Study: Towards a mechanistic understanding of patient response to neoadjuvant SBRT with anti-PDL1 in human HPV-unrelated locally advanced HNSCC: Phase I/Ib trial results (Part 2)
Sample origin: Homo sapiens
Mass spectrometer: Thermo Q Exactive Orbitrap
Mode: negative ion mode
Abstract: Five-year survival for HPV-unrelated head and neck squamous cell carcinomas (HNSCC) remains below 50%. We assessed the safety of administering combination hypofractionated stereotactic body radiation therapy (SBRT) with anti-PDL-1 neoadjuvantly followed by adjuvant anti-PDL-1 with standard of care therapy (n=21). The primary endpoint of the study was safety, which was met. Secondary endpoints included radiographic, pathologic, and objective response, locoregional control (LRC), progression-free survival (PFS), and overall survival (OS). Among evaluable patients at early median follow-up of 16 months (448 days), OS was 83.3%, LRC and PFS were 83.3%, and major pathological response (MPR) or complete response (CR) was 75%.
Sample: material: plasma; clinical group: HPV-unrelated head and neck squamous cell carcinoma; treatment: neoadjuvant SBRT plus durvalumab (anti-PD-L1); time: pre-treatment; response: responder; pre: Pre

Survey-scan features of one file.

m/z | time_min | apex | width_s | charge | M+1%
176.969 | 1.13 | 6.7e3 | 18 | - | -
306.961 | 1.13 | 4.6e3 | 4 | - | -
135.019 | 1.14 | 1.8e4 | 52 | - | -
246.007 | 1.14 | 1.2e4 | 6 | - | -
139.014 | 1.14 | 9.7e3 | 46 | - | -
149.034 | 1.14 | 9.3e3 | 50 | - | -
152.885 | 1.14 | 6.6e3 | 11 | - | -
118.050 | 1.14 | 4.8e3 | 3 | - | -
162.967 | 1.15 | 3.2e4 | 35 | - | -
174.946 | 1.15 | 1.2e4 | 35 | - | -
148.949 | 1.15 | 1.1e4 | 14 | - | -
168.040 | 1.15 | 1.0e4 | 47 | - | -
195.052 | 1.15 | 8.7e3 | 4 | - | -
132.945 | 1.15 | 7.2e3 | 10 | - | -
115.002 | 1.15 | 6.7e3 | 25 | - | -
156.998 | 1.15 | 6.0e3 | 10 | - | -
173.117 | 1.15 | 5.6e3 | 5 | - | -
122.035 | 1.16 | 1.3e5 | 53 | - | -
125.034 | 1.16 | 9.2e4 | 53 | 1 | 6
130.982 | 1.16 | 4.3e4 | 44 | - | -
123.019 | 1.16 | 3.9e4 | 51 | - | -
155.001 | 1.16 | 3.3e4 | 55 | - | -
165.041 | 1.16 | 2.1e4 | 26 | - | -
118.898 | 1.16 | 1.1e4 | 28 | - | -
170.056 | 1.16 | 1.0e4 | 50 | - | -
222.884 | 1.16 | 8.7e3 | 43 | - | -
226.965 | 1.16 | 8.3e3 | 27 | - | -
118.931 | 1.16 | 8.3e3 | 34 | - | -
196.894 | 1.16 | 8.1e3 | 23 | - | -
205.072 | 1.16 | 8.0e3 | 15 | - | -
191.057 | 1.16 | 7.9e3 | 46 | - | -
66.016 | 1.16 | 7.7e3 | 49 | - | -
146.996 | 1.16 | 6.8e3 | 30 | - | -
177.077 | 1.16 | 6.6e3 | 17 | - | -
116.042 | 1.16 | 5.9e3 | 8 | - | -
140.070 | 1.16 | 5.9e3 | 17 | - | -
246.939 | 1.16 | 5.8e3 | 7 | - | -
166.923 | 1.16 | 5.5e3 | 3 | - | -
101.974 | 1.16 | 5.4e3 | 13 | - | -
292.945 | 1.16 | 5.4e3 | 8 | - | -
75.027 | 1.16 | 5.2e3 | 5 | - | -
147.055 | 1.16 | 4.9e3 | 3 | - | -
69.016 | 1.17 | 1.6e4 | 52 | - | -
131.035 | 1.19 | 1.4e4 | 12 | - | -
109.998 | 1.19 | 7.0e3 | 38 | - | -
232.975 | 1.19 | 6.1e3 | 19 | - | -
212.979 | 1.19 | 4.3e3 | 6 | - | -
200.836 | 1.20 | 1.0e4 | 52 | - | -
203.022 | 1.20 | 6.8e3 | 29 | - | -
134.071 | 1.20 | 4.9e3 | 9 | - | -
96.019 | 1.21 | 2.0e4 | 52 | - | -
176.949 | 1.21 | 1.1e4 | 46 | - | -
159.040 | 1.21 | 6.2e3 | 13 | - | -
119.060 | 1.21 | 5.7e3 | 16 | - | -
171.076 | 1.21 | 5.6e3 | 3 | - | -
159.893 | 1.22 | 3.6e4 | 57 | - | -
115.014 | 1.22 | 2.8e4 | 54 | - | -
180.041 | 1.22 | 7.0e3 | 39 | - | -
325.818 | 1.22 | 6.3e3 | 17 | - | -
232.921 | 1.22 | 6.2e3 | 6 | - | -
199.097 | 1.22 | 5.4e3 | 4 | - | -
158.938 | 1.22 | 5.3e3 | 9 | - | -
125.023 | 1.22 | 5.1e3 | 6 | - | -
261.942 | 1.22 | 5.0e3 | 4 | - | -
131.045 | 1.24 | 1.1e4 | 52 | - | -
142.025 | 1.24 | 9.9e3 | 47 | - | -
197.042 | 1.24 | 9.7e3 | 17 | - | -
176.046 | 1.24 | 7.9e3 | 43 | - | -
158.035 | 1.24 | 6.1e3 | 4 | - | -
86.006 | 1.24 | 5.0e3 | 8 | - | -
143.035 | 1.24 | 4.9e3 | 12 | - | -
232.059 | 1.25 | 2.6e4 | 16 | - | -
309.823 | 1.25 | 1.5e4 | 55 | - | -
76.011 | 1.25 | 6.8e3 | 7 | - | -
251.994 | 1.25 | 6.7e3 | 3 | - | -
112.026 | 1.25 | 5.6e3 | 8 | - | -
139.039 | 1.25 | 5.4e3 | 8 | - | -
195.051 | 1.25 | 5.1e3 | 4 | - | -
222.030 | 1.25 | 4.9e3 | 5 | - | -
124.998 | 1.26 | 8.4e3 | 48 | - | -
109.014 | 1.26 | 6.3e3 | 37 | - | -
83.995 | 1.26 | 5.6e3 | 15 | - | -
391.021 | 1.26 | 4.4e3 | 2 | - | -
66.008 | 1.29 | 4.3e4 | 50 | - | -
117.020 | 1.29 | 5.9e3 | 5 | - | -
106.016 | 1.29 | 5.8e3 | 7 | - | -
172.141 | 1.29 | 4.9e3 | 3 | - | -
146.937 | 1.30 | 7.8e3 | 38 | - | -
167.045 | 1.30 | 7.1e3 | 42 | - | -
100.014 | 1.30 | 6.1e3 | 18 | - | -
177.041 | 1.30 | 5.1e3 | 4 | - | -
76.002 | 1.31 | 1.1e4 | 52 | - | -
154.025 | 1.31 | 7.1e3 | 47 | - | -
75.027 | 1.31 | 5.2e3 | 3 | - | -
132.944 | 1.31 | 4.8e3 | 4 | - | -
228.964 | 1.31 | 4.0e3 | 5 | - | -
264.836 | 1.32 | 7.9e3 | 45 | - | -
133.014 | 1.32 | 6.4e3 | 9 | - | -
121.014 | 1.32 | 5.3e3 | 4 | - | -
163.025 | 1.32 | 5.1e3 | 2 | - | -
79.016 | 1.32 | 5.0e3 | 7 | - | -
207.105 | 1.32 | 4.2e3 | 10 | - | -
345.001 | 1.33 | 7.9e3 | 29 | - | -
145.014 | 1.33 | 6.3e3 | 8 | - | -
203.056 | 1.33 | 4.6e3 | 4 | - | -
154.946 | 1.34 | 7.2e3 | 36 | - | -
187.097 | 1.34 | 3.1e4 | 4 | - | -
176.983 | 1.34 | 4.5e3 | 16 | - | -
131.035 | 1.35 | 1.2e4 | 3 | - | -
222.955 | 1.35 | 9.7e3 | 46 | - | -
121.003 | 1.35 | 9.1e3 | 43 | - | -
232.921 | 1.35 | 5.3e3 | 12 | - | -
192.077 | 1.35 | 4.9e3 | 5 | - | -
105.029 | 1.35 | 4.7e3 | 4 | - | -
141.029 | 1.36 | 3.1e4 | 48 | - | -
112.998 | 1.36 | 1.5e4 | 56 | - | -
106.927 | 1.36 | 1.3e4 | 37 | - | -
162.030 | 1.36 | 8.8e3 | 42 | - | -
218.959 | 1.36 | 7.2e3 | 25 | - | -
216.853 | 1.36 | 6.1e3 | 25 | - | -
151.014 | 1.36 | 5.6e3 | 4 | - | -
121.941 | 1.36 | 5.5e3 | 19 | - | -
118.927 | 1.36 | 5.2e3 | 6 | - | -
76.957 | 1.36 | 4.6e3 | 3 | - | -
151.025 | 1.36 | 4.4e3 | 3 | - | -
178.050 | 1.37 | 3.8e4 | 6 | - | -
103.002 | 1.37 | 3.5e4 | 46 | - | -
88.987 | 1.37 | 3.0e4 | 45 | - | -
174.889 | 1.37 | 2.8e4 | 40 | - | -
147.044 | 1.37 | 2.3e4 | 15 | - | -
132.029 | 1.37 | 1.7e4 | 45 | - | -
208.939 | 1.37 | 1.0e4 | 42 | - | -
119.033 | 1.37 | 9.1e3 | 22 | - | -
207.077 | 1.37 | 8.8e3 | 7 | - | -
204.063 | 1.37 | 7.8e3 | 16 | - | -
115.002 | 1.37 | 7.4e3 | 12 | - | -
171.040 | 1.37 | 7.2e3 | 5 | - | -
86.006 | 1.37 | 6.6e3 | 11 | - | -
146.060 | 1.37 | 6.5e3 | 4 | - | -
97.028 | 1.37 | 5.8e3 | 20 | - | -
150.001 | 1.37 | 5.5e3 | 8 | - | -
102.932 | 1.37 | 5.4e3 | 5 | - | -
190.050 | 1.38 | 1.0e4 | 8 | - | -
118.013 | 1.38 | 9.0e3 | 44 | - | -
166.899 | 1.38 | 8.7e3 | 47 | - | -
196.894 | 1.38 | 6.3e3 | 14 | - | -
118.950 | 1.38 | 6.2e3 | 10 | - | -
203.092 | 1.38 | 4.9e3 | 5 | - | -
107.011 | 1.39 | 1.3e4 | 35 | - | -
204.943 | 1.39 | 6.7e3 | 40 | - | -
144.044 | 1.39 | 7.9e3 | 15 | - | -
391.021 | 1.39 | 5.2e3 | 2 | - | -
257.925 | 1.40 | 5.4e3 | 7 | - | -
149.054 | 1.40 | 4.4e3 | 4 | - | -
90.932 | 1.41 | 2.2e4 | 47 | - | -
131.035 | 1.41 | 1.4e4 | 2 | - | -
266.834 | 1.41 | 7.5e3 | 39 | - | -
261.941 | 1.42 | 5.7e3 | 7 | - | -
199.097 | 1.42 | 5.0e3 | 9 | - | -
112.026 | 1.44 | 5.0e3 | 6 | - | -
181.991 | 1.44 | 5.5e4 | 6 | - | -
161.893 | 1.44 | 2.2e4 | 55 | - | -
158.892 | 1.44 | 2.1e4 | 48 | - | -
112.014 | 1.44 | 1.5e4 | 49 | - | -
96.976 | 1.44 | 7.5e3 | 22 | - | -
182.045 | 1.44 | 7.5e3 | 5 | - | -
128.009 | 1.44 | 4.5e3 | 3 | - | -
131.035 | 1.45 | 1.2e4 | 8 | - | -
156.920 | 1.45 | 6.5e3 | 19 | - | -
151.025 | 1.45 | 5.5e3 | 3 | - | -
177.041 | 1.45 | 4.9e3 | 14 | - | -
255.087 | 1.46 | 2.1e4 | 3 | - | -
106.003 | 1.46 | 5.1e3 | 5 | - | -
292.945 | 1.46 | 5.0e3 | 11 | - | -
152.034 | 1.46 | 4.8e3 | 6 | - | -
158.035 | 1.47 | 5.0e3 | 9 | - | -
391.021 | 1.48 | 5.3e3 | 13 | - | -
151.014 | 1.48 | 4.7e3 | 7 | - | -
213.001 | 1.48 | 4.4e3 | 5 | - | -
121.014 | 1.48 | 4.4e3 | 8 | - | -
172.993 | 1.49 | 6.5e4 | 4 | - | -
76.011 | 1.49 | 5.6e3 | 9 | - | -
154.086 | 1.49 | 4.9e3 | 6 | - | -
156.029 | 1.49 | 4.2e3 | 6 | - | -
138.889 | 1.49 | 6.9e3 | 41 | - | -
138.928 | 1.49 | 5.5e3 | 8 | - | -
159.939 | 1.49 | 5.0e3 | 11 | - | -
218.006 | 1.49 | 4.6e3 | 4 | - | -
269.060 | 1.52 | 4.3e3 | 3 | - | -
132.945 | 1.52 | 3.8e3 | 5 | - | -
111.038 | 1.53 | 4.6e3 | 9 | - | -
172.993 | 1.54 | 6.4e4 | 3 | - | -
165.836 | 1.54 | 9.6e3 | 19 | - | -
166.050 | 1.54 | 4.3e3 | 8 | - | -
260.023 | 1.55 | 1.6e4 | 5 | - | -
224.938 | 1.55 | 6.3e3 | 22 | - | -
138.055 | 1.55 | 4.7e3 | 5 | - | -
147.055 | 1.55 | 4.5e3 | 4 | - | -
134.046 | 1.56 | 4.4e3 | 10 | - | -
172.957 | 1.57 | 2.1e4 | 46 | - | -
